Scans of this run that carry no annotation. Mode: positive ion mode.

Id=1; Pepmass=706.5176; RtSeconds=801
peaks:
MZ=98.1004|INT=44
MZ=117.0903|INT=52
MZ=131.1083|INT=46
MZ=165.0928|INT=43
MZ=167.0139|INT=48
MZ=184.0693|INT=1000
MZ=185.0723|INT=101
MZ=243.1743|INT=43
MZ=248.2124|INT=43
MZ=302.2044|INT=46
MZ=305.3016|INT=48
MZ=313.1909|INT=66
MZ=495.3358|INT=44
MZ=659.1905|INT=49
MZ=687.8038|INT=48
MZ=704.4809|INT=83
MZ=704.7908|INT=62
MZ=706.5203|INT=118

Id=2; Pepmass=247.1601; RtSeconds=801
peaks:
MZ=52.0806|INT=85
MZ=54.9184|INT=96
MZ=120.0556|INT=93
MZ=123.0778|INT=126
MZ=124.0839|INT=1000
MZ=124.1209|INT=80
MZ=125.0853|INT=101
MZ=126.0952|INT=88
MZ=126.9560|INT=90
MZ=142.9493|INT=82
MZ=147.1145|INT=83
MZ=148.0839|INT=266
MZ=149.0738|INT=91
MZ=172.0608|INT=96
MZ=184.0507|INT=93
MZ=189.0652|INT=85
MZ=189.1062|INT=101
MZ=206.1281|INT=83

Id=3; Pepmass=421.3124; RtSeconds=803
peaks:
MZ=49.9513|INT=157
MZ=105.0504|INT=148
MZ=123.1128|INT=153
MZ=149.0230|INT=349
MZ=174.0276|INT=174
MZ=177.1145|INT=167
MZ=179.1095|INT=145
MZ=215.0596|INT=155
MZ=221.0918|INT=160
MZ=309.1846|INT=153
MZ=321.2271|INT=165
MZ=329.1994|INT=169
MZ=353.9680|INT=143
MZ=357.9960|INT=143
MZ=365.2575|INT=310
MZ=366.2471|INT=194
MZ=395.3130|INT=169
MZ=421.3117|INT=1000

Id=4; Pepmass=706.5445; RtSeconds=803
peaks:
MZ=117.0941|INT=45
MZ=125.0003|INT=90
MZ=141.1652|INT=34
MZ=184.0751|INT=1000
MZ=184.1151|INT=66
MZ=185.0778|INT=105
MZ=185.1075|INT=37
MZ=281.1891|INT=43
MZ=281.8528|INT=35
MZ=297.0771|INT=34
MZ=311.1501|INT=38
MZ=313.2716|INT=58
MZ=373.2224|INT=35
MZ=374.2167|INT=36
MZ=394.2545|INT=38
MZ=475.7866|INT=35
MZ=704.4971|INT=41
MZ=704.8069|INT=89

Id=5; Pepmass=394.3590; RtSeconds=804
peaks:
MZ=106.0698|INT=8
MZ=134.1006|INT=163
MZ=135.1055|INT=13
MZ=173.0154|INT=10
MZ=189.0125|INT=5
MZ=282.2266|INT=7
MZ=295.2379|INT=6
MZ=308.2464|INT=9
MZ=322.2648|INT=24
MZ=323.2720|INT=51
MZ=324.2732|INT=13
MZ=349.2458|INT=7
MZ=394.3596|INT=1000

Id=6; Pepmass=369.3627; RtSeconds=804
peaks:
MZ=105.0728|INT=634
MZ=107.0905|INT=628
MZ=109.1032|INT=286
MZ=119.0898|INT=515
MZ=121.1037|INT=234
MZ=123.1213|INT=255
MZ=133.1061|INT=290
MZ=135.1220|INT=742
MZ=147.1212|INT=1000
MZ=149.1352|INT=273
MZ=161.1378|INT=519
MZ=173.1431|INT=219
MZ=175.1552|INT=413
MZ=189.1701|INT=336
MZ=203.1861|INT=284
MZ=215.1877|INT=500
MZ=233.2339|INT=273
MZ=369.3633|INT=654

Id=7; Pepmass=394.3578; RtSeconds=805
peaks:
MZ=106.0684|INT=7
MZ=134.1003|INT=170
MZ=135.1039|INT=11
MZ=322.2625|INT=22
MZ=323.2678|INT=35
MZ=324.2731|INT=9
MZ=394.3582|INT=1000

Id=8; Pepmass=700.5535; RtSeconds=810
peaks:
MZ=95.0883|INT=31
MZ=109.1055|INT=40
MZ=135.1217|INT=32
MZ=155.0170|INT=36
MZ=184.0791|INT=48
MZ=263.2495|INT=63
MZ=266.2929|INT=48
MZ=279.2799|INT=141
MZ=306.2905|INT=36
MZ=311.2675|INT=32
MZ=313.2852|INT=32
MZ=337.2870|INT=1000
MZ=338.2892|INT=231
MZ=339.2962|INT=32
MZ=364.2725|INT=159
MZ=559.5287|INT=113
MZ=560.5349|INT=51
MZ=698.5170|INT=37

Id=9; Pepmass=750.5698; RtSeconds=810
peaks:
MZ=119.0883|INT=120
MZ=133.0910|INT=78
MZ=133.1071|INT=97
MZ=161.1372|INT=83
MZ=184.0801|INT=113
MZ=266.2913|INT=108
MZ=279.2791|INT=185
MZ=280.2806|INT=109
MZ=361.2872|INT=537
MZ=362.2845|INT=81
MZ=364.2760|INT=140
MZ=387.3037|INT=1000
MZ=388.3079|INT=221
MZ=390.2924|INT=160
MZ=453.3680|INT=86
MZ=609.5446|INT=134
MZ=610.5602|INT=105
MZ=704.5014|INT=83

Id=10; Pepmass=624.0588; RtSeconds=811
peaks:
MZ=331.9665|INT=21
MZ=351.9706|INT=21
MZ=393.9849|INT=39
MZ=456.0056|INT=30
MZ=476.0107|INT=31
MZ=478.0068|INT=47
MZ=540.0266|INT=144
MZ=558.0378|INT=48
MZ=622.0531|INT=1000

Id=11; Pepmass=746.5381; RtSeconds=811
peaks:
MZ=133.1050|INT=167
MZ=141.1685|INT=171
MZ=164.0133|INT=326
MZ=184.0812|INT=1000
MZ=279.2769|INT=208
MZ=305.2953|INT=169
MZ=361.2881|INT=596
MZ=364.2713|INT=247
MZ=387.3046|INT=436
MZ=390.2932|INT=172
MZ=463.2495|INT=169
MZ=602.5434|INT=358
MZ=605.5134|INT=198
MZ=703.4894|INT=316
MZ=743.5386|INT=209
MZ=743.6251|INT=188
MZ=744.5245|INT=323
MZ=746.5390|INT=356

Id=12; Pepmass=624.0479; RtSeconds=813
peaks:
MZ=331.9619|INT=26
MZ=393.9785|INT=34
MZ=413.9839|INT=22
MZ=415.9825|INT=22
MZ=455.9960|INT=25
MZ=476.0044|INT=35
MZ=477.9994|INT=46
MZ=540.0164|INT=148
MZ=541.0170|INT=22
MZ=558.0264|INT=50
MZ=622.0428|INT=1000
MZ=624.0452|INT=31

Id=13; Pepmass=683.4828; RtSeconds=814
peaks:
MZ=147.1001|INT=133
MZ=213.1155|INT=157
MZ=257.2504|INT=165
MZ=304.1856|INT=145
MZ=308.2274|INT=124
MZ=313.1994|INT=165
MZ=317.1885|INT=157
MZ=344.7704|INT=135
MZ=412.9200|INT=133
MZ=417.2407|INT=131
MZ=455.3477|INT=147
MZ=513.2534|INT=149
MZ=606.8851|INT=127
MZ=658.9379|INT=127
MZ=661.3026|INT=184
MZ=679.4590|INT=214
MZ=681.4764|INT=135
MZ=683.4790|INT=1000

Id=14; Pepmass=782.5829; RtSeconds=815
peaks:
MZ=141.1634|INT=40
MZ=155.1003|INT=23
MZ=184.0757|INT=1000
MZ=185.0793|INT=131
MZ=233.9673|INT=24
MZ=261.1645|INT=25
MZ=275.8600|INT=25
MZ=353.2454|INT=25
MZ=354.2548|INT=24
MZ=383.0925|INT=25
MZ=449.1563|INT=21
MZ=466.8096|INT=21
MZ=664.2946|INT=24
MZ=679.9143|INT=24
MZ=725.4403|INT=25
MZ=778.5509|INT=31
MZ=779.0546|INT=40
MZ=782.5829|INT=74

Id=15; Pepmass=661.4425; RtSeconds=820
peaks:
MZ=103.0709|INT=156
MZ=117.0892|INT=141
MZ=131.0730|INT=181
MZ=145.1189|INT=148
MZ=146.0951|INT=175
MZ=205.1326|INT=141
MZ=279.1710|INT=152
MZ=409.2497|INT=148
MZ=467.2980|INT=160
MZ=479.8071|INT=150
MZ=593.0070|INT=162
MZ=603.4110|INT=160
MZ=641.4031|INT=146
MZ=658.0776|INT=226
MZ=658.7537|INT=281
MZ=658.9804|INT=158
MZ=659.0963|INT=331
MZ=661.4444|INT=1000

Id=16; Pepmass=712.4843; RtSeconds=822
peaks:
MZ=177.1071|INT=127
MZ=187.1110|INT=96
MZ=199.0876|INT=129
MZ=233.1730|INT=165
MZ=265.2599|INT=124
MZ=272.1873|INT=95
MZ=275.8528|INT=96
MZ=295.1183|INT=124
MZ=317.1830|INT=120
MZ=337.2619|INT=102
MZ=360.1999|INT=149
MZ=376.2960|INT=103
MZ=517.3286|INT=96
MZ=580.3320|INT=98
MZ=679.1735|INT=102
MZ=692.7667|INT=98
MZ=710.7913|INT=147
MZ=712.4852|INT=1000

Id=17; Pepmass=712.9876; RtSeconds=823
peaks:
MZ=102.0641|INT=106
MZ=120.9816|INT=123
MZ=284.8181|INT=108
MZ=294.2325|INT=101
MZ=316.7206|INT=114
MZ=343.2001|INT=127
MZ=373.2115|INT=134
MZ=375.2352|INT=105
MZ=393.2777|INT=104
MZ=486.8374|INT=113
MZ=504.8919|INT=117
MZ=588.5229|INT=99
MZ=667.4304|INT=124
MZ=669.0969|INT=101
MZ=682.1220|INT=106
MZ=711.4187|INT=266
MZ=711.4703|INT=266
MZ=712.9921|INT=1000

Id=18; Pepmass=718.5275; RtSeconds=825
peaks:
MZ=133.0872|INT=194
MZ=158.9570|INT=151
MZ=184.0682|INT=192
MZ=191.1204|INT=213
MZ=308.2971|INT=164
MZ=362.7446|INT=164
MZ=532.8622|INT=160
MZ=555.4568|INT=152
MZ=577.5147|INT=1000
MZ=578.5166|INT=699
MZ=579.5233|INT=190
MZ=663.0936|INT=175
MZ=683.9765|INT=181
MZ=696.0643|INT=160
MZ=715.1731|INT=156
MZ=716.1466|INT=240
MZ=716.4730|INT=158
MZ=716.8160|INT=170

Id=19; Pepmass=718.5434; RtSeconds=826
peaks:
MZ=117.0898|INT=172
MZ=124.0785|INT=105
MZ=141.1618|INT=108
MZ=173.1816|INT=102
MZ=247.2535|INT=156
MZ=313.2733|INT=129
MZ=339.2838|INT=135
MZ=445.2746|INT=156
MZ=525.8976|INT=108
MZ=563.3564|INT=104
MZ=575.5042|INT=111
MZ=577.5212|INT=1000
MZ=577.5869|INT=125
MZ=578.5259|INT=500
MZ=608.4124|INT=104
MZ=679.4637|INT=120
MZ=693.2955|INT=107
MZ=718.5354|INT=122

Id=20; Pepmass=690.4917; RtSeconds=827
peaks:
MZ=115.0781|INT=172
MZ=141.1628|INT=182
MZ=177.1106|INT=195
MZ=184.8873|INT=129
MZ=190.9031|INT=162
MZ=202.1162|INT=137
MZ=257.2472|INT=177
MZ=311.2598|INT=161
MZ=325.2708|INT=129
MZ=385.2482|INT=134
MZ=415.2846|INT=124
MZ=467.9768|INT=144
MZ=508.6820|INT=129
MZ=687.1428|INT=505
MZ=687.4746|INT=275
MZ=687.7928|INT=132
MZ=688.4597|INT=220
MZ=690.4955|INT=1000

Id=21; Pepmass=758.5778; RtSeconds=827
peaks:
MZ=141.1666|INT=56
MZ=181.1985|INT=54
MZ=184.0739|INT=1000
MZ=184.1106|INT=61
MZ=185.0779|INT=168
MZ=199.0922|INT=51
MZ=199.2054|INT=58
MZ=257.3092|INT=54
MZ=287.2041|INT=62
MZ=391.7757|INT=52
MZ=564.8625|INT=52
MZ=740.4927|INT=55
MZ=741.0500|INT=58
MZ=755.4498|INT=58
MZ=755.5129|INT=55
MZ=756.5333|INT=97
MZ=757.0298|INT=114
MZ=758.5706|INT=80

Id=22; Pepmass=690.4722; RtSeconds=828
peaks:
MZ=133.0833|INT=121
MZ=141.1614|INT=119
MZ=190.0640|INT=96
MZ=311.1924|INT=89
MZ=319.9245|INT=90
MZ=325.2622|INT=160
MZ=364.2507|INT=115
MZ=395.3026|INT=93
MZ=453.3496|INT=96
MZ=551.4942|INT=107
MZ=628.2020|INT=97
MZ=668.1106|INT=114
MZ=685.0798|INT=89
MZ=687.7919|INT=130
MZ=688.1128|INT=151
MZ=688.2936|INT=92
MZ=688.4460|INT=147
MZ=690.4712|INT=1000

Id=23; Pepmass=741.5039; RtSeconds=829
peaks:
MZ=117.0902|INT=78
MZ=133.0844|INT=83
MZ=142.9540|INT=84
MZ=155.0916|INT=89
MZ=199.2051|INT=84
MZ=206.1508|INT=74
MZ=228.1627|INT=78
MZ=235.1756|INT=79
MZ=389.2645|INT=89
MZ=396.7832|INT=91
MZ=399.7584|INT=77
MZ=431.2560|INT=82
MZ=526.8333|INT=76
MZ=579.8757|INT=80
MZ=604.5216|INT=88
MZ=687.7879|INT=74
MZ=738.4758|INT=137
MZ=741.5009|INT=1000

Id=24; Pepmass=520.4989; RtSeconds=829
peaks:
MZ=109.0975|INT=96
MZ=110.1026|INT=98
MZ=163.1534|INT=103
MZ=184.8879|INT=102
MZ=190.8987|INT=93
MZ=211.0847|INT=119
MZ=252.2611|INT=150
MZ=256.2545|INT=96
MZ=264.2640|INT=1000
MZ=265.2653|INT=224
MZ=265.2999|INT=93
MZ=282.2686|INT=312
MZ=282.2747|INT=157
MZ=283.2675|INT=108
MZ=285.8003|INT=95
MZ=286.3100|INT=117
MZ=485.3737|INT=95
MZ=517.8373|INT=91

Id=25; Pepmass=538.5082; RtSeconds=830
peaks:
MZ=236.2318|INT=30
MZ=252.2640|INT=132
MZ=253.2666|INT=33
MZ=256.2542|INT=22
MZ=264.2632|INT=1000
MZ=265.2663|INT=229
MZ=266.2690|INT=22
MZ=282.2739|INT=163
MZ=283.2759|INT=48
MZ=490.4839|INT=22
MZ=502.4851|INT=22
MZ=520.5009|INT=43
MZ=521.4996|INT=20

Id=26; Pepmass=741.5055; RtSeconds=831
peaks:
MZ=62.8867|INT=110
MZ=147.0978|INT=88
MZ=175.1252|INT=136
MZ=256.1959|INT=96
MZ=259.1218|INT=88
MZ=315.8882|INT=93
MZ=331.2067|INT=136
MZ=345.2386|INT=94
MZ=347.2870|INT=105
MZ=590.8562|INT=93
MZ=603.5034|INT=128
MZ=661.5922|INT=93
MZ=683.1417|INT=128
MZ=697.1311|INT=103
MZ=712.4079|INT=92
MZ=738.4734|INT=92
MZ=738.8098|INT=118
MZ=741.5032|INT=1000

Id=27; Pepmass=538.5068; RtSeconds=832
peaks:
MZ=102.9208|INT=34
MZ=127.0772|INT=37
MZ=175.9917|INT=32
MZ=211.0720|INT=32
MZ=237.2320|INT=33
MZ=252.2616|INT=149
MZ=253.2601|INT=58
MZ=254.0813|INT=33
MZ=264.2626|INT=1000
MZ=265.2651|INT=419
MZ=270.2720|INT=32
MZ=282.2729|INT=248
MZ=283.2738|INT=73
MZ=327.2155|INT=39
MZ=510.8831|INT=34
MZ=520.4976|INT=70
MZ=535.3072|INT=64
MZ=536.6017|INT=68

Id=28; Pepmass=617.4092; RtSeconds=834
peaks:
MZ=188.0939|INT=142
MZ=269.9313|INT=102
MZ=291.2081|INT=136
MZ=330.1760|INT=101
MZ=332.9290|INT=156
MZ=343.2011|INT=101
MZ=393.9454|INT=208
MZ=401.2279|INT=107
MZ=475.9660|INT=180
MZ=477.9684|INT=132
MZ=495.9709|INT=111
MZ=539.9789|INT=393
MZ=557.9806|INT=191
MZ=601.9919|INT=185
MZ=614.0501|INT=136
MZ=614.3566|INT=123
MZ=615.3753|INT=161
MZ=617.4127|INT=1000

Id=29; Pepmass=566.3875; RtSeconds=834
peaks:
MZ=124.0818|INT=75
MZ=133.0898|INT=79
MZ=211.0231|INT=73
MZ=244.2359|INT=101
MZ=262.2397|INT=84
MZ=264.2577|INT=138
MZ=268.2513|INT=82
MZ=280.2541|INT=73
MZ=282.2743|INT=148
MZ=323.2216|INT=101
MZ=324.3104|INT=84
MZ=387.2352|INT=79
MZ=400.7800|INT=93
MZ=441.7914|INT=93
MZ=561.1116|INT=79
MZ=563.3168|INT=73
MZ=563.3602|INT=204
MZ=566.3873|INT=1000

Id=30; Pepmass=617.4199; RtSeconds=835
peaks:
MZ=140.0653|INT=104
MZ=146.0875|INT=109
MZ=162.0479|INT=115
MZ=221.1561|INT=102
MZ=232.9712|INT=104
MZ=248.9021|INT=109
MZ=332.9232|INT=109
MZ=393.9549|INT=116
MZ=413.9593|INT=138
MZ=415.9443|INT=113
MZ=475.9689|INT=130
MZ=477.9720|INT=134
MZ=539.9824|INT=590
MZ=557.9916|INT=178
MZ=589.4290|INT=143
MZ=614.3818|INT=243
MZ=615.0603|INT=116
MZ=617.4187|INT=1000

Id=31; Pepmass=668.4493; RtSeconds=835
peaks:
MZ=101.0587|INT=63
MZ=117.0865|INT=65
MZ=124.0840|INT=63
MZ=184.8909|INT=65
MZ=211.0722|INT=59
MZ=230.1340|INT=62
MZ=257.2296|INT=70
MZ=284.8122|INT=91
MZ=294.9743|INT=66
MZ=365.1273|INT=58
MZ=381.7706|INT=57
MZ=395.3112|INT=57
MZ=443.2842|INT=57
MZ=493.9508|INT=64
MZ=644.4103|INT=85
MZ=659.5045|INT=68
MZ=666.4468|INT=96
MZ=668.4453|INT=1000

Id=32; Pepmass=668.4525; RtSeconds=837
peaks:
MZ=117.0853|INT=106
MZ=133.0833|INT=103
MZ=177.1080|INT=106
MZ=189.1024|INT=117
MZ=199.1971|INT=175
MZ=285.8069|INT=118
MZ=291.8402|INT=137
MZ=342.7579|INT=135
MZ=344.7370|INT=112
MZ=389.7567|INT=114
MZ=469.1879|INT=141
MZ=517.3472|INT=114
MZ=559.3600|INT=111
MZ=622.0167|INT=218
MZ=623.0197|INT=118
MZ=625.0640|INT=108
MZ=666.4379|INT=104
MZ=668.4534|INT=1000

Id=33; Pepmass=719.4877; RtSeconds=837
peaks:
MZ=133.0837|INT=126
MZ=141.1574|INT=139
MZ=167.0926|INT=112
MZ=168.0988|INT=90
MZ=173.0939|INT=102
MZ=257.2407|INT=84
MZ=301.6985|INT=84
MZ=320.2073|INT=89
MZ=339.2671|INT=110
MZ=343.7560|INT=84
MZ=577.5046|INT=171
MZ=578.5048|INT=116
MZ=611.3541|INT=94
MZ=714.0328|INT=89
MZ=716.4658|INT=158
MZ=716.8067|INT=210
MZ=717.8049|INT=128
MZ=719.4882|INT=1000

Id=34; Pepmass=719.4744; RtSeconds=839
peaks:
MZ=115.0676|INT=219
MZ=139.9854|INT=109
MZ=144.0717|INT=110
MZ=151.0787|INT=104
MZ=190.8984|INT=97
MZ=201.1050|INT=117
MZ=308.2770|INT=98
MZ=330.2407|INT=113
MZ=467.7838|INT=97
MZ=537.3511|INT=110
MZ=571.6804|INT=109
MZ=577.4908|INT=200
MZ=677.3935|INT=116
MZ=716.1162|INT=140
MZ=716.4542|INT=365
MZ=716.7288|INT=165
MZ=716.7886|INT=165
MZ=719.4702|INT=1000

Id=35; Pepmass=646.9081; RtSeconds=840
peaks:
MZ=133.0742|INT=199
MZ=170.0798|INT=190
MZ=183.9803|INT=239
MZ=254.0593|INT=205
MZ=282.7882|INT=320
MZ=338.2169|INT=187
MZ=410.2184|INT=196
MZ=417.2209|INT=193
MZ=496.8688|INT=184
MZ=525.3156|INT=182
MZ=576.0660|INT=182
MZ=593.2961|INT=231
MZ=643.0880|INT=193
MZ=643.3610|INT=320
MZ=643.7181|INT=231
MZ=644.2327|INT=210
MZ=644.6414|INT=182
MZ=646.9091|INT=1000

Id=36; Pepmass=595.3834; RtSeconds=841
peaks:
MZ=137.0881|INT=57
MZ=141.1584|INT=77
MZ=162.8902|INT=70
MZ=175.1186|INT=66
MZ=235.1301|INT=66
MZ=267.1039|INT=66
MZ=310.0905|INT=58
MZ=320.9294|INT=65
MZ=327.2004|INT=62
MZ=383.1510|INT=59
MZ=401.1024|INT=60
MZ=472.7727|INT=58
MZ=542.1084|INT=96
MZ=545.8497|INT=57
MZ=592.7158|INT=66
MZ=593.3158|INT=74
MZ=593.4698|INT=81
MZ=595.3835|INT=1000

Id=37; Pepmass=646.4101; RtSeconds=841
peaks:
MZ=104.0762|INT=91
MZ=105.0803|INT=99
MZ=173.0886|INT=88
MZ=184.8790|INT=90
MZ=244.1734|INT=90
MZ=255.0416|INT=86
MZ=257.2287|INT=84
MZ=284.7934|INT=147
MZ=418.0574|INT=90
MZ=432.3410|INT=80
MZ=472.7900|INT=95
MZ=525.8079|INT=95
MZ=609.2884|INT=91
MZ=632.9468|INT=111
MZ=635.0940|INT=86
MZ=643.3862|INT=94
MZ=644.3647|INT=119
MZ=646.4124|INT=1000

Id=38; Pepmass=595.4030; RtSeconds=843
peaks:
MZ=118.0817|INT=62
MZ=146.9140|INT=77
MZ=175.0163|INT=64
MZ=178.9990|INT=60
MZ=182.8867|INT=58
MZ=266.2587|INT=69
MZ=281.8314|INT=54
MZ=284.8075|INT=104
MZ=316.2103|INT=56
MZ=345.2048|INT=70
MZ=357.8795|INT=56
MZ=398.3611|INT=62
MZ=431.2395|INT=56
MZ=455.3138|INT=55
MZ=512.7972|INT=58
MZ=592.6531|INT=103
MZ=593.4830|INT=99
MZ=595.4052|INT=1000

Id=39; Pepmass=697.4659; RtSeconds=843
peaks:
MZ=99.1091|INT=81
MZ=103.0761|INT=71
MZ=133.0809|INT=103
MZ=141.1590|INT=131
MZ=161.1067|INT=72
MZ=176.0698|INT=75
MZ=186.0996|INT=83
MZ=199.1931|INT=72
MZ=213.0997|INT=85
MZ=233.1605|INT=85
MZ=323.2120|INT=70
MZ=447.2780|INT=92
MZ=451.7960|INT=104
MZ=473.1941|INT=79
MZ=480.3904|INT=89
MZ=643.7495|INT=115
MZ=673.1064|INT=133
MZ=697.4657|INT=1000

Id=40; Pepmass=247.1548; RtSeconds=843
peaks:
MZ=107.0527|INT=119
MZ=123.0887|INT=98
MZ=124.0811|INT=1000
MZ=125.0849|INT=168
MZ=130.9897|INT=85
MZ=132.9787|INT=85
MZ=148.0786|INT=261
MZ=149.0815|INT=80
MZ=149.9995|INT=103
MZ=162.0163|INT=108
MZ=165.1032|INT=274
MZ=166.1026|INT=104
MZ=172.0679|INT=85
MZ=173.0261|INT=80
MZ=189.1080|INT=82
MZ=201.1207|INT=91
MZ=205.1663|INT=95
MZ=206.0784|INT=86

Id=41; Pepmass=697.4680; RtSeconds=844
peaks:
MZ=141.1550|INT=120
MZ=147.0953|INT=107
MZ=186.8821|INT=79
MZ=200.9721|INT=76
MZ=216.8632|INT=108
MZ=227.1755|INT=98
MZ=273.1639|INT=83
MZ=301.7086|INT=86
MZ=307.2206|INT=79
MZ=380.7251|INT=81
MZ=392.2597|INT=86
MZ=412.2806|INT=88
MZ=430.3460|INT=85
MZ=459.2738|INT=102
MZ=488.7760|INT=87
MZ=566.0264|INT=87
MZ=637.2424|INT=92
MZ=697.4698|INT=1000

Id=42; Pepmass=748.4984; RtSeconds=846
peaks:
MZ=199.0831|INT=115
MZ=205.1411|INT=181
MZ=286.2002|INT=116
MZ=329.1815|INT=132
MZ=335.2367|INT=130
MZ=351.2106|INT=125
MZ=431.2543|INT=115
MZ=432.2440|INT=106
MZ=678.0676|INT=108
MZ=693.4386|INT=144
MZ=697.4330|INT=132
MZ=702.1234|INT=113
MZ=708.4474|INT=118
MZ=726.4698|INT=115
MZ=745.2177|INT=128
MZ=746.1424|INT=166
MZ=746.8052|INT=108
MZ=748.5057|INT=1000

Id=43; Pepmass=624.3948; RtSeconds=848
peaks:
MZ=289.9200|INT=23
MZ=331.9256|INT=41
MZ=351.9252|INT=23
MZ=393.9383|INT=26
MZ=413.9393|INT=44
MZ=415.9377|INT=22
MZ=455.9468|INT=38
MZ=475.9493|INT=60
MZ=477.9448|INT=61
MZ=539.9588|INT=152
MZ=540.9657|INT=29
MZ=557.9677|INT=67
MZ=621.9752|INT=1000
MZ=624.3920|INT=70

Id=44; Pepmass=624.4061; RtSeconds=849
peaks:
MZ=289.9252|INT=30
MZ=331.9326|INT=31
MZ=333.9273|INT=22
MZ=351.9353|INT=20
MZ=393.9439|INT=60
MZ=413.9489|INT=54
MZ=415.9449|INT=35
MZ=455.9541|INT=28
MZ=475.9604|INT=48
MZ=477.9601|INT=74
MZ=539.9703|INT=148
MZ=557.9802|INT=114
MZ=621.9880|INT=1000
MZ=624.4078|INT=141

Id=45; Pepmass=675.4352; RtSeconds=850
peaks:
MZ=133.0767|INT=75
MZ=141.1554|INT=85
MZ=199.0806|INT=99
MZ=278.2031|INT=90
MZ=436.2433|INT=79
MZ=474.2914|INT=93
MZ=546.3336|INT=80
MZ=631.6936|INT=81
MZ=650.0551|INT=77
MZ=654.0496|INT=80
MZ=669.2656|INT=77
MZ=669.4302|INT=79
MZ=672.4181|INT=146
MZ=672.4731|INT=85
MZ=672.7435|INT=119
MZ=673.4034|INT=82
MZ=673.7378|INT=188
MZ=675.4400|INT=1000

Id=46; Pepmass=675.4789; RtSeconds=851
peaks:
MZ=101.0954|INT=96
MZ=158.0939|INT=116
MZ=191.1236|INT=94
MZ=193.1101|INT=130
MZ=221.1559|INT=97
MZ=232.1257|INT=130
MZ=265.1922|INT=102
MZ=345.2390|INT=93
MZ=431.2587|INT=90
MZ=433.1349|INT=103
MZ=449.3602|INT=92
MZ=634.4102|INT=94
MZ=668.0236|INT=92
MZ=672.4562|INT=155
MZ=672.7803|INT=220
MZ=673.1211|INT=162
MZ=673.4431|INT=103
MZ=675.4770|INT=1000

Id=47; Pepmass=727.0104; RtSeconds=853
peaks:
MZ=109.0109|INT=154
MZ=130.0559|INT=133
MZ=161.0108|INT=129
MZ=175.1296|INT=133
MZ=230.1454|INT=135
MZ=252.9826|INT=129
MZ=269.0377|INT=157
MZ=301.2137|INT=124
MZ=362.9323|INT=140
MZ=396.2696|INT=122
MZ=431.2613|INT=135
MZ=432.3435|INT=129
MZ=475.2781|INT=157
MZ=661.9623|INT=137
MZ=670.4329|INT=124
MZ=706.7973|INT=124
MZ=725.0613|INT=167
MZ=727.0139|INT=1000

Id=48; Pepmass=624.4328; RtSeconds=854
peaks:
MZ=269.9272|INT=30
MZ=287.9443|INT=25
MZ=289.9364|INT=25
MZ=329.9518|INT=26
MZ=331.9453|INT=26
MZ=351.9538|INT=21
MZ=393.9576|INT=28
MZ=413.9642|INT=25
MZ=415.9597|INT=35
MZ=455.9763|INT=47
MZ=475.9800|INT=27
MZ=477.9799|INT=88
MZ=539.9885|INT=141
MZ=540.9964|INT=36
MZ=558.0016|INT=55
MZ=622.0123|INT=1000
MZ=622.0986|INT=44
MZ=624.4341|INT=383

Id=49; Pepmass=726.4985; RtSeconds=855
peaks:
MZ=103.0698|INT=142
MZ=115.0705|INT=148
MZ=158.9557|INT=178
MZ=198.9987|INT=136
MZ=253.1688|INT=138
MZ=284.8043|INT=187
MZ=315.2058|INT=138
MZ=331.2288|INT=138
MZ=352.7862|INT=182
MZ=378.0085|INT=178
MZ=474.2928|INT=140
MZ=511.3849|INT=213
MZ=602.0148|INT=164
MZ=691.9689|INT=138
MZ=715.5448|INT=177
MZ=722.8853|INT=146
MZ=723.4656|INT=152
MZ=726.4979|INT=1000

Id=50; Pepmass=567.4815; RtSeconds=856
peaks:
MZ=156.0065|INT=96
MZ=157.1557|INT=92
MZ=177.1035|INT=101
MZ=184.8868|INT=107
MZ=226.9544|INT=113
MZ=240.2330|INT=96
MZ=242.2362|INT=96
MZ=282.2744|INT=92
MZ=283.0999|INT=116
MZ=284.8082|INT=119
MZ=315.1855|INT=104
MZ=348.0652|INT=113
MZ=361.8159|INT=102
MZ=505.7828|INT=92
MZ=565.3618|INT=135
MZ=565.4706|INT=293
MZ=565.5067|INT=128
MZ=567.4818|INT=1000

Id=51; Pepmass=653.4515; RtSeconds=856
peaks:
MZ=142.1662|INT=104
MZ=155.1388|INT=106
MZ=177.1088|INT=110
MZ=191.1263|INT=125
MZ=216.9136|INT=122
MZ=246.1313|INT=107
MZ=255.1470|INT=104
MZ=323.9623|INT=107
MZ=357.2440|INT=94
MZ=391.1733|INT=102
MZ=409.7807|INT=125
MZ=491.2790|INT=94
MZ=547.3259|INT=115
MZ=627.3611|INT=96
MZ=629.7233|INT=101
MZ=649.4186|INT=106
MZ=650.4244|INT=101
MZ=653.4518|INT=1000

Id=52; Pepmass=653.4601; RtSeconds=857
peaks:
MZ=117.0896|INT=179
MZ=200.2429|INT=123
MZ=217.0771|INT=95
MZ=228.1686|INT=95
MZ=253.1534|INT=94
MZ=267.1826|INT=94
MZ=279.1869|INT=99
MZ=384.2500|INT=97
MZ=431.2799|INT=117
MZ=438.2701|INT=100
MZ=468.2925|INT=89
MZ=480.8109|INT=91
MZ=495.3286|INT=100
MZ=539.3278|INT=95
MZ=563.3685|INT=88
MZ=572.8965|INT=105
MZ=633.7524|INT=89
MZ=653.4647|INT=1000

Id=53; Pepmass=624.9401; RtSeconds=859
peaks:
MZ=125.9873|INT=25
MZ=331.9482|INT=25
MZ=353.9488|INT=33
MZ=393.9605|INT=90
MZ=413.9666|INT=29
MZ=415.9559|INT=39
MZ=455.9718|INT=31
MZ=475.9790|INT=90
MZ=477.9810|INT=75
MZ=478.9833|INT=23
MZ=494.0007|INT=27
MZ=539.9929|INT=221
MZ=540.9965|INT=51
MZ=558.0034|INT=88
MZ=622.0153|INT=1000
MZ=623.0165|INT=293
MZ=623.3608|INT=49
MZ=624.9385|INT=131

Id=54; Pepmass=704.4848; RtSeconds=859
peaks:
MZ=144.0759|INT=93
MZ=157.1534|INT=109
MZ=166.0908|INT=111
MZ=205.1508|INT=95
MZ=206.0458|INT=94
MZ=235.1397|INT=96
MZ=242.8453|INT=90
MZ=294.9374|INT=122
MZ=327.2231|INT=108
MZ=331.2084|INT=90
MZ=351.2362|INT=104
MZ=463.8163|INT=94
MZ=613.3905|INT=90
MZ=648.7763|INT=95
MZ=692.9133|INT=95
MZ=702.1334|INT=89
MZ=702.7838|INT=153
MZ=704.4896|INT=1000

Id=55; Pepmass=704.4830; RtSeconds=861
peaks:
MZ=144.0750|INT=69
MZ=199.2073|INT=62
MZ=313.1870|INT=61
MZ=408.2549|INT=60
MZ=447.2680|INT=56
MZ=457.8011|INT=61
MZ=463.3254|INT=56
MZ=497.8142|INT=70
MZ=503.8106|INT=55
MZ=528.2739|INT=59
MZ=571.2753|INT=53
MZ=648.0887|INT=62
MZ=674.4478|INT=59
MZ=681.2947|INT=55
MZ=700.9111|INT=59
MZ=701.4443|INT=115
MZ=702.4500|INT=63
MZ=704.4818|INT=1000

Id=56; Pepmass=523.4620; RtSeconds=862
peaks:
MZ=95.0812|INT=38
MZ=107.9692|INT=43
MZ=109.1020|INT=44
MZ=133.0883|INT=42
MZ=147.0051|INT=58
MZ=190.9034|INT=62
MZ=228.1861|INT=38
MZ=265.1066|INT=48
MZ=270.1521|INT=51
MZ=335.2096|INT=50
MZ=389.2489|INT=39
MZ=408.3251|INT=51
MZ=412.0328|INT=48
MZ=412.1418|INT=39
MZ=457.0509|INT=39
MZ=521.4830|INT=41
MZ=521.5369|INT=50
MZ=523.4631|INT=1000

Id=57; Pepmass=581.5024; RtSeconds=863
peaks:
MZ=148.9613|INT=84
MZ=172.0651|INT=92
MZ=217.0766|INT=81
MZ=226.9506|INT=85
MZ=230.2264|INT=105
MZ=255.0699|INT=115
MZ=315.1389|INT=71
MZ=327.1792|INT=74
MZ=328.2512|INT=82
MZ=344.1300|INT=77
MZ=352.1597|INT=71
MZ=356.1211|INT=75
MZ=358.2060|INT=78
MZ=399.3097|INT=73
MZ=571.2977|INT=84
MZ=579.3421|INT=480
MZ=579.4863|INT=163
MZ=581.5040|INT=1000

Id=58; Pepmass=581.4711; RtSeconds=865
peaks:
MZ=155.0653|INT=65
MZ=158.9548|INT=103
MZ=170.0466|INT=58
MZ=184.8744|INT=57
MZ=198.9542|INT=58
MZ=286.1898|INT=56
MZ=327.1797|INT=58
MZ=371.1457|INT=80
MZ=376.1752|INT=59
MZ=390.2371|INT=56
MZ=391.1447|INT=60
MZ=427.4652|INT=65
MZ=467.0099|INT=76
MZ=488.3016|INT=65
MZ=577.4846|INT=64
MZ=579.3088|INT=176
MZ=579.4658|INT=237
MZ=581.4731|INT=1000

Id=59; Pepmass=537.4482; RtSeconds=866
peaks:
MZ=137.1219|INT=80
MZ=146.9130|INT=80
MZ=150.9714|INT=91
MZ=204.9937|INT=85
MZ=240.2160|INT=94
MZ=243.0835|INT=77
MZ=252.1760|INT=88
MZ=274.7819|INT=85
MZ=315.1083|INT=80
MZ=324.3026|INT=96
MZ=355.2365|INT=83
MZ=371.1342|INT=85
MZ=373.2433|INT=78
MZ=445.2439|INT=91
MZ=495.9743|INT=109
MZ=507.2328|INT=86
MZ=535.2849|INT=310
MZ=537.4501|INT=1000

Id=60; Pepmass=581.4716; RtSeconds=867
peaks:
MZ=174.9990|INT=122
MZ=184.9607|INT=66
MZ=190.8817|INT=76
MZ=199.0802|INT=66
MZ=347.1752|INT=65
MZ=384.1586|INT=65
MZ=389.2321|INT=77
MZ=431.9561|INT=66
MZ=442.0783|INT=76
MZ=463.4058|INT=85
MZ=521.3593|INT=77
MZ=539.4180|INT=72
MZ=565.3206|INT=69
MZ=578.8415|INT=72
MZ=579.3162|INT=113
MZ=579.4554|INT=100
MZ=579.4968|INT=109
MZ=581.4706|INT=1000

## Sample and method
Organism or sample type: Homo sapiens
Mass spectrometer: maXis
Run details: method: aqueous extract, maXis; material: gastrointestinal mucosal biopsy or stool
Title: Human dataset
Repository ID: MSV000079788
